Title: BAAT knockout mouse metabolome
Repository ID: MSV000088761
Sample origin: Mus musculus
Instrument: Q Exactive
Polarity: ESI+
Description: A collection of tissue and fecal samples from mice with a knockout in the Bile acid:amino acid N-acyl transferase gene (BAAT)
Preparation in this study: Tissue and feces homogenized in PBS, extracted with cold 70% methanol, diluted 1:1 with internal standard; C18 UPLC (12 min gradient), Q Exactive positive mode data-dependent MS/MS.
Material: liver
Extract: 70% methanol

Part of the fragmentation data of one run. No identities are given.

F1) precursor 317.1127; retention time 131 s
62.0778 | 4
171.0912 | 14
257.0907 | 31
257.7943 | 5
317.1122 | 100

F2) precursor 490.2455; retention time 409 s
157.8698 | 5
203.0208 | 20
237.0405 | 6
266.2750 | 6
283.1001 | 8
301.1094 | 12
411.1792 | 11
413.1961 | 14
429.1913 | 8
431.2095 | 14
449.2179 | 100
467.2281 | 18

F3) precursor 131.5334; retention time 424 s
86.0963 | 100
88.0041 | 19
97.0094 | 27
115.9639 | 5

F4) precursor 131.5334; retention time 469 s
86.0963 | 100
88.0041 | 20
97.0094 | 29
106.0148 | 4
115.9637 | 6

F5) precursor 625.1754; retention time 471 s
56.0655 | 5
76.0913 | 5
82.9464 | 5
492.1260 | 7
493.1349 | 27
505.1341 | 22
506.1387 | 29
507.1411 | 9
552.1516 | 15
565.1574 | 43
566.1593 | 26
625.1743 | 100

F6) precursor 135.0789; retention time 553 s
68.0369 | 7
84.0320 | 10
93.0446 | 100
94.0524 | 76
135.0789 | 74

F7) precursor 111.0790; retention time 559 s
58.0528 | 73
69.0448 | 30
70.0525 | 76
83.0606 | 17
111.0793 | 100

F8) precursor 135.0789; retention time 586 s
68.0370 | 5
84.0317 | 13
93.0446 | 100
94.0525 | 60
135.0789 | 79

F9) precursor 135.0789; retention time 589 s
68.0369 | 7
84.0317 | 10
93.0446 | 100
94.0524 | 78
135.0790 | 51

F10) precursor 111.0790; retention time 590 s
58.0528 | 100
69.0448 | 32
70.0523 | 59
70.0653 | 11
111.0793 | 89

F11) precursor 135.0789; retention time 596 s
68.0369 | 4
80.0599 | 4
84.0318 | 10
89.8822 | 4
93.0446 | 90
94.0524 | 82
135.0790 | 100
